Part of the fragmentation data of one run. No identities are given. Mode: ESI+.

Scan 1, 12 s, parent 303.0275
278.9855:119, 278.9672:124, 273.9599:111, 263.0014:214, 262.0110:197, 261.0034:619, 258.9279:122, 250.9338:159,
243.9939:105, 242.9938:108, 234.9607:389, 234.0159:165, 232.9283:168, 222.9738:114, 220.9841:211, 219.9856:284,
218.9831:1000, 211.9237:111, 202.9673:176, 200.9681:173, 190.9880:116, 182.9659:119

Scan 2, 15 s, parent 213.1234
213.1229:214, 139.0561:73, 138.0532:1000, 124.0838:32, 94.0622:186, 76.0717:338

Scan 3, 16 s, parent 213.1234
213.1228:182, 194.0944:40, 170.0924:60, 166.0991:68, 139.0576:38, 138.0534:1000, 124.0843:95, 94.0624:193,
76.0718:312

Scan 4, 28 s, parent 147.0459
147.0441:223, 130.0487:34, 128.0674:169, 119.0135:80, 105.0295:35, 87.0397:87, 87.0258:57, 86.0565:1000

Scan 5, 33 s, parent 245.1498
245.1513:530, 240.9879:85, 234.9829:110, 230.9614:91, 228.1361:68, 226.0713:105, 216.0698:62, 209.0330:65,
199.0721:167, 193.0265:113, 192.9169:71, 183.1148:62, 182.0005:79, 181.0604:65, 175.1232:94, 166.0524:62,
144.0515:62, 133.0660:76, 132.0654:1000, 131.9998:82, 86.0938:201, 77.0322:79

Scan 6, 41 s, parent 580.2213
580.2253:1000, 443.0147:24, 435.1617:61, 434.1587:182, 384.9702:43, 377.1329:28, 358.9241:24, 348.9966:47,
326.9817:25, 296.9658:38, 256.8606:38, 236.0085:25, 169.0470:25, 151.0614:30, 138.0519:35

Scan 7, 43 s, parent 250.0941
250.0943:763, 246.0444:54, 241.0272:43, 232.1559:35, 229.0677:37, 208.9724:104, 190.0700:81, 178.0792:41,
154.0436:50, 137.0611:187, 136.0596:1000

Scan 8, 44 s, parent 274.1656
274.1665:1000, 252.9189:70, 250.9272:39, 245.9973:39, 237.0751:39, 233.9877:39, 217.0839:39, 215.0968:137,
215.0659:32, 215.0186:35, 214.0335:40, 200.9838:40, 197.0930:42, 186.9569:49, 178.0363:30, 157.0494:84,
136.9353:32, 114.0639:112, 85.0647:32, 76.0704:53

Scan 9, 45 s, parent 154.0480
154.0488:1000, 136.9302:73, 135.0406:60, 131.0426:86, 126.0529:60, 113.9633:110, 109.0672:76, 104.9820:76

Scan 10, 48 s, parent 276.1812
276.1845:1000, 260.0637:74, 257.0070:49, 217.1041:59, 215.0123:77, 199.0957:343, 172.0366:68, 115.0724:259,
100.0335:77, 85.0278:71

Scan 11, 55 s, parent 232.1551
232.1555:1000, 221.0711:28, 219.0891:37, 217.0537:48, 216.0741:67, 212.9533:23, 210.0200:23, 209.0646:42,
198.0866:33, 186.0204:39, 176.9805:24, 174.0846:89, 173.0809:224, 172.0603:20, 170.0813:25, 152.9909:23,
146.9611:33, 146.0419:24, 144.0945:27, 128.9844:25, 85.0244:345

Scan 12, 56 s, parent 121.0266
121.0264:1000, 96.9920:16, 92.0477:54, 79.0120:21, 78.9849:22

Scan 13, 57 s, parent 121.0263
121.0264:1000, 111.0391:46, 111.0002:9, 92.0482:37

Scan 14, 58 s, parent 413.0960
371.0751:63, 353.0723:63, 352.0717:75, 350.0022:69, 336.0201:123, 332.0822:96, 331.0616:60, 316.1450:72,
312.0496:87, 294.0355:99, 290.8809:87, 272.0562:126, 271.0477:60, 248.9843:78, 234.1399:99, 220.0462:66,
219.0495:147, 219.0005:69, 218.1012:63, 218.0427:1000, 217.0533:120, 158.0889:57

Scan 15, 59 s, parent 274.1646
274.1647:1000, 268.9414:35, 256.1309:47, 248.0099:53, 236.0686:49, 215.0935:121, 215.0217:45, 212.0888:35,
199.9295:49, 173.0742:45, 169.0735:60, 151.0560:49, 146.0301:33, 135.0797:56, 132.0937:62, 113.0518:39,
84.0522:49

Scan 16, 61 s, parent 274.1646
274.1640:1000, 266.9852:83, 257.0283:68, 248.9913:55, 230.9580:52, 229.9487:70, 215.0917:75, 214.1025:52,
202.1143:44, 182.0244:65, 168.0091:47, 143.0846:86, 131.0689:99, 85.0258:164

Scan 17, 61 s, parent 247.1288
247.1302:1000, 239.9462:57, 232.0895:47, 231.0747:27, 229.1220:67, 212.0913:33, 211.1347:28, 202.1148:53,
201.7985:27, 201.1234:883, 184.0945:35, 183.1207:38, 155.1149:77, 136.9306:72, 134.1133:28, 133.9050:30,
132.0975:368, 88.0987:33, 86.0920:370

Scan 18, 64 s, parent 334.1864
334.1870:505, 171.0627:31, 150.0627:194, 149.0577:1000, 144.1108:41, 139.0101:31, 137.0531:37, 86.0968:32,
85.0253:31

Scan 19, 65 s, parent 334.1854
334.1854:837, 315.1224:34, 239.0965:59, 150.0633:164, 149.0585:1000

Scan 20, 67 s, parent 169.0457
169.0468:1000, 150.0909:96, 127.0794:52, 123.0567:60, 121.0725:57, 112.0820:55, 110.0608:60, 107.9611:83,
95.0354:57, 81.0564:44

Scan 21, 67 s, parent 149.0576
149.0587:1000, 115.0713:50, 115.0187:97, 105.0311:103

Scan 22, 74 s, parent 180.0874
180.0877:1000, 173.9899:104, 161.0590:64, 145.0214:78, 137.0740:56, 105.0677:72, 86.9503:56

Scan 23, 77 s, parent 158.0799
158.0812:373, 153.9726:47, 146.0423:49, 144.0192:56, 133.0479:59, 130.0477:82, 129.0194:49, 125.0026:89,
117.9340:59, 106.9902:70, 97.0636:49, 89.9364:45, 88.0349:68, 83.0446:1000, 78.9907:59

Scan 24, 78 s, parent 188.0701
188.0727:1000, 181.9487:186, 167.0450:93, 164.0180:83, 163.9401:86, 162.9895:117, 155.0623:55, 148.9716:69,
147.0679:59, 146.0584:545, 145.1347:55, 144.0775:138, 141.0013:76, 127.0346:72, 118.0786:93, 118.0615:100,
105.9753:59

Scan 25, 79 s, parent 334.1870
334.1892:1000, 330.0243:58, 274.1013:38, 270.9243:24, 269.9151:29, 257.0968:33, 247.0468:24, 244.9108:35,
239.0954:33, 224.0777:44, 191.1210:40, 166.0880:35, 156.0564:30, 151.0557:59, 150.0632:81, 149.0571:668,
147.0935:29, 146.0501:58, 145.0471:33, 137.0578:126, 105.0276:29, 85.0244:94

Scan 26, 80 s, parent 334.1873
334.1875:1000, 292.9555:33, 291.0417:30, 273.0821:40, 257.0996:66, 246.9689:31, 240.1259:39, 239.0713:33,
221.9964:25, 198.0458:28, 176.9196:28, 173.0749:71, 155.0674:25, 150.0636:74, 149.0576:713, 145.0486:44,
138.0561:31, 137.0566:93, 127.0796:44, 113.0602:34, 105.0313:49, 85.0236:59

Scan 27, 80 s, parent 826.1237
623.0816:61, 623.0314:107, 622.0287:1000, 621.9465:31, 553.1552:33, 253.1096:36, 205.0983:266, 189.0715:47,
188.0733:109, 144.0394:37

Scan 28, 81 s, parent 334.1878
334.1871:535, 332.1713:55, 293.0395:52, 257.0975:45, 239.0739:34, 171.0189:37, 157.0307:32, 151.0381:42,
150.0598:118, 149.0579:1000, 145.0506:36, 144.1008:42, 137.0580:123, 118.9200:36, 106.0328:41, 89.0565:44

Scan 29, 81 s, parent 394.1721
394.1772:75, 373.9801:45, 368.9965:50, 341.1243:120, 338.1016:53, 337.1028:184, 330.8394:53, 323.1109:53,
219.1084:89, 219.0835:47, 218.1275:50, 205.0986:45, 185.1166:159, 183.1033:78, 166.0944:184, 165.0917:1000,
141.0175:129, 107.0453:64, 93.0667:75

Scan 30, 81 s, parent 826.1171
623.0239:155, 622.0296:1000, 552.0076:32, 206.1008:40, 205.0955:249, 188.0699:116

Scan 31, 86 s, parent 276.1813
276.1835:1000, 260.0102:52, 248.9068:63, 213.1213:82, 210.0139:66, 199.0984:55, 145.0479:104, 137.0558:44,
130.1257:87, 85.0275:87

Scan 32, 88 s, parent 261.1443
261.1464:965, 245.1172:59, 244.1241:243, 241.1170:59, 220.0667:99, 217.9727:93, 215.0734:45, 198.1120:440,
188.9950:56, 183.0675:99, 161.1087:61, 151.0366:51, 137.0590:128, 133.1011:168, 133.0437:43, 132.1001:1000,
132.0228:72, 130.0474:48, 98.0564:53, 87.0945:128, 86.0931:515, 84.0416:128

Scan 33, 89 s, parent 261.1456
261.1469:1000, 245.1231:104, 245.0882:63, 244.1139:92, 244.0754:41, 243.1432:75, 236.9795:43, 216.1194:106,
214.9240:69, 199.1382:84, 198.1127:120, 180.1039:51, 170.1184:131, 164.0340:133, 142.9435:45, 133.1038:61,
132.0996:567, 130.0511:45, 123.0434:61, 98.0571:157, 86.0921:298, 84.0420:69

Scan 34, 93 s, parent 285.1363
285.1351:1000, 283.2638:69, 281.9111:82, 270.9401:57, 269.1476:69, 268.1176:50, 262.0696:107, 251.0428:69,
240.1260:63, 221.0741:63, 213.1243:69, 209.0667:88, 197.0318:91, 190.0823:54, 155.0464:63, 138.0659:88,
130.0461:91, 127.0409:63, 110.0645:69, 109.0500:82

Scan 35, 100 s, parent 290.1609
290.1619:1000, 288.1819:39, 285.8947:49, 272.0973:33, 261.0086:35, 231.0899:85, 229.0679:55, 216.9924:59,
214.0360:41, 213.0531:61, 185.0653:37, 178.9957:51, 177.9526:59, 164.0354:37, 154.0282:53, 140.9996:53,
129.0549:159, 128.0622:37, 102.0268:35, 85.0236:112

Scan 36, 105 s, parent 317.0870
317.0845:113, 149.0578:336, 142.0565:92, 141.0524:1000, 105.0321:52

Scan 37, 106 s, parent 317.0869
317.0838:90, 150.0624:46, 149.0577:238, 142.0561:122, 141.0534:1000

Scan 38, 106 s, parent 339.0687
339.0690:65, 337.1030:1000, 336.9960:66, 335.7536:36, 302.1121:35, 285.0958:35, 238.9469:33, 202.1087:53,
166.0842:95, 164.9196:39, 163.0370:195, 115.0732:51

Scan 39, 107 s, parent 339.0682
339.0707:120, 337.2458:71, 337.1044:1000, 281.0492:30, 263.0988:39, 257.0937:34, 257.0304:39, 219.9013:57,
214.9650:61, 178.9299:36, 164.0393:64, 163.0361:284, 127.0460:38, 120.0777:41

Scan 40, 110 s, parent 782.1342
779.4523:82, 757.9780:103, 704.4882:116, 697.5946:68, 676.9821:110, 673.9530:68, 643.9843:68, 623.0156:68,
622.0242:459, 581.0135:92, 552.4297:72, 475.8545:110, 399.0879:68, 398.9163:68, 375.0917:68, 367.0577:92,
360.1113:72, 286.9997:89, 229.0329:79, 199.0509:96, 161.1041:531, 144.0800:1000

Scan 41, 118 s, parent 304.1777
304.1758:1000, 302.1981:143, 289.0248:34, 268.1278:43, 266.0335:43, 258.0637:40, 245.1026:63, 240.0940:34,
227.0758:36, 226.1326:40, 223.0198:37, 219.1321:56, 205.0510:39, 202.0470:36, 191.1222:36, 191.0707:43,
149.0614:34, 144.0828:41, 143.0708:86, 135.0818:36, 86.0909:37, 85.0257:50

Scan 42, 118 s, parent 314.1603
314.1588:954, 312.1499:156, 312.1173:62, 289.9942:55, 256.1036:65, 255.0846:72, 254.0290:70, 242.1517:60,
238.1068:60, 237.0776:130, 210.0854:60, 209.0770:269, 180.0895:58, 150.0620:142, 149.0585:1000, 149.0341:135,
144.1029:60, 136.0477:77, 135.0387:77, 120.0768:72, 105.0311:99, 85.0263:178

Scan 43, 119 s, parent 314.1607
314.1613:1000, 312.1414:84, 281.2012:30, 270.9742:71, 269.1445:32, 255.1264:36, 255.0912:107, 236.0185:69,
228.0718:43, 213.1156:45, 210.0848:39, 209.0826:90, 169.0908:38, 153.0545:34, 150.0635:107, 149.0562:737,
149.0132:32, 135.0436:47, 125.0934:53, 105.0278:81, 85.0265:84

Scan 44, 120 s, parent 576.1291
417.0807:42, 416.0835:203, 415.0825:1000, 398.0739:80, 397.0712:425, 394.0835:41, 371.0891:46, 352.0735:33,
345.1117:46, 327.0994:63, 254.0346:150, 237.0280:35, 236.0220:121, 218.0122:80, 210.0447:46, 192.0336:76,
180.0633:48, 174.0208:31

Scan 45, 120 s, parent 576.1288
417.0883:30, 416.0852:196, 415.0816:1000, 398.0752:61, 397.0713:332, 371.0918:47, 353.0782:36, 345.1083:42,
327.1019:69, 272.0430:31, 254.0345:176, 237.0270:35, 236.0236:108, 218.0141:51, 192.0351:51, 180.0670:62

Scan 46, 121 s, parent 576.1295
417.0900:53, 416.0825:178, 415.0815:1000, 398.0729:84, 397.0721:342, 394.0795:37, 371.0942:51, 353.0841:33,
345.1147:45, 328.1030:30, 327.1021:78, 272.0419:32, 254.0326:168, 236.0253:105, 228.0572:34, 218.0112:66,
210.0424:87, 192.0311:68, 180.0653:67

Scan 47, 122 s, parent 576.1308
438.1007:48, 416.0850:97, 415.0806:1000, 402.0481:47, 399.1305:94, 398.0759:70, 397.0718:401, 396.0645:37,
395.0913:92, 371.0761:57, 345.1123:69, 327.0950:112, 318.0740:45, 254.0341:129, 236.0212:111, 221.0802:37,
218.0092:108, 217.0979:59, 210.0470:43, 192.0318:36, 180.0614:62, 174.0212:74

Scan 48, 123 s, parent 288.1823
288.1817:1000, 286.0852:20, 272.0497:18, 244.1076:23, 236.0155:38, 232.9176:21, 229.1068:160, 220.9354:19,
215.9594:21, 210.0437:47, 197.1531:18, 192.0349:28, 192.0116:17, 180.0636:22, 161.0067:26, 147.0797:24,
145.0489:31, 144.0994:21, 105.0330:15, 101.0677:20, 98.9837:22, 85.0608:162

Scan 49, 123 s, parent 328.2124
328.2106:1000, 326.2096:29, 326.0550:53, 312.1586:41, 309.1330:49, 283.1469:34, 281.0746:29, 264.0080:36,
255.0798:30, 251.1271:48, 246.0363:35, 225.1321:32, 198.1309:40, 197.1292:96, 167.1019:107, 150.0538:56,
144.1004:30, 132.0350:32, 131.0341:33, 106.0470:249, 105.0364:32, 85.0242:65

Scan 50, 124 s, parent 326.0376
326.0396:1000, 324.1510:58, 309.2332:44, 308.0310:292, 295.0195:141, 293.1828:71, 288.1249:46, 283.1701:49,
281.9880:81, 280.0266:42, 265.1132:53, 261.0209:80, 260.0184:44, 252.0696:53, 248.0316:58, 246.0469:216,
233.0343:276, 232.0672:39, 230.1138:49, 220.0332:83, 216.0222:42, 150.0538:217

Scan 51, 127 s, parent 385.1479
385.1500:1000, 370.1086:34, 367.0205:30, 365.1287:48, 342.9798:35, 293.0811:42, 281.0503:38, 232.9149:41,
225.1606:32, 224.1074:30, 211.1241:35, 210.1187:39, 209.1157:603, 208.0619:56, 207.0747:46, 191.1084:28,
183.0826:45, 183.0655:34, 155.1057:31, 141.0118:38, 122.0267:38, 113.0761:39

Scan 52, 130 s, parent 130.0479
130.0479:1000, 102.0544:23, 84.0409:514, 83.0833:24

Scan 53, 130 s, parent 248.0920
248.0907:46, 246.1815:129, 226.0595:43, 219.1150:156, 217.0573:40, 213.1151:37, 205.0338:41, 204.1013:41,
203.0531:37, 188.0992:65, 176.0754:40, 161.0370:59, 136.0759:602, 130.0472:1000, 129.0641:150, 109.0594:43,
102.0498:107, 91.0502:117, 86.0293:65, 85.0442:35, 85.0237:148, 84.0406:319

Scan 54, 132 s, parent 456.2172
265.1164:117, 194.1034:47, 193.1064:82, 192.1048:1000, 176.0813:87, 175.0783:896, 130.0470:43, 115.0755:31

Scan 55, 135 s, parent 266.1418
266.1399:1000, 264.1082:14, 248.0898:55, 221.1193:12, 220.1369:18, 208.0663:25, 207.0652:304, 175.0822:12,
169.0565:36, 159.0650:12, 152.0276:34, 147.0750:36, 136.0726:33, 130.0835:18, 130.0450:99, 123.0408:21,
123.0095:11, 117.0829:14, 105.0305:53, 102.0858:12, 86.0301:14, 85.0252:337

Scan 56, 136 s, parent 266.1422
266.1393:1000, 248.0888:51, 233.0573:31, 231.1643:28, 226.1013:31, 208.0680:66, 207.0656:306, 196.9120:23,
177.0212:24, 164.0368:26, 152.0307:42, 151.0558:26, 144.1047:24, 136.0738:47, 131.0470:30, 130.0490:153,
116.0644:26, 105.0207:25, 95.0822:25, 91.0506:37, 85.0258:282, 84.0399:24

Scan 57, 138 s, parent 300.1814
300.1816:1000, 284.1417:38, 275.0815:39, 261.0862:106, 257.0944:48, 256.1062:55, 244.0655:46, 235.1019:43,
223.1112:48, 221.0659:50, 215.0788:127, 213.1055:60, 202.0975:41, 197.0754:48, 173.0475:123, 172.0443:189,
169.0577:38, 157.0778:46, 139.0730:65, 137.0948:81, 113.0568:38, 100.0741:46

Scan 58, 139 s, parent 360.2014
360.2018:1000, 341.1768:152, 323.1621:48, 295.1163:62, 265.1054:79, 239.0908:78, 199.0223:61, 185.1175:349,
183.0983:226, 183.0656:119, 168.1128:83, 167.1048:306, 166.0980:44, 165.0878:102, 164.0755:101, 163.0734:107,
149.0957:54, 147.1172:42, 141.0184:54, 139.0730:143, 124.0524:82, 91.0461:44

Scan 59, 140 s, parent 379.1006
379.1006:249, 377.1438:446, 283.1003:157, 233.0787:100, 229.0642:114, 221.0784:97, 203.0664:230, 202.0656:165,
199.0203:324, 185.1181:389, 177.0410:159, 168.1085:203, 167.1071:1000, 165.0917:103, 151.1103:300, 149.0945:251,
141.0182:189, 139.1088:265, 135.1154:143, 121.0981:216, 119.0855:122, 93.0654:219

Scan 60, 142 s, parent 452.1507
452.1506:1000, 332.1336:38, 331.1302:181, 302.1436:26, 301.1695:114, 300.1668:729, 299.1583:48, 286.1431:52,
285.1427:320, 282.1552:33, 257.1491:28, 165.0971:46, 152.0882:142, 149.0811:49

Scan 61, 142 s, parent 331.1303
331.1311:1000, 316.1140:39, 315.0960:35, 300.1647:56, 297.1770:33, 297.1407:43, 295.1150:28, 282.1076:30,
259.0840:33, 258.1317:42, 257.1200:39, 230.1347:28, 166.0278:33, 159.0887:37, 155.0909:29, 154.0853:133,
150.0898:54, 150.0618:36, 149.0583:818, 132.1023:29, 105.0317:28, 85.0188:28

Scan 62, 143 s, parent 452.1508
452.1508:1000, 332.1332:55, 331.1310:184, 302.1422:21, 301.1697:103, 300.1661:626, 299.1542:59, 286.1443:29,
285.1428:274, 257.1499:23, 165.0974:39, 152.0889:135, 149.0816:30

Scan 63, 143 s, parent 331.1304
331.1295:719, 329.0928:32, 312.0877:39, 299.1639:48, 290.0450:37, 285.1367:38, 211.1076:32, 154.0837:89,
151.1161:30, 150.0639:35, 149.0586:1000, 131.0403:48, 105.0316:40

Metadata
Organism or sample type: Homo sapiens
Mass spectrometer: maXis
Study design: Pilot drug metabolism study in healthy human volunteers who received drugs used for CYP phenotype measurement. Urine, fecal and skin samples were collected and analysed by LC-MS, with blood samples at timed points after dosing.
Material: urine
Clinical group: healthy
Project: DrugMetabolism
MassIVE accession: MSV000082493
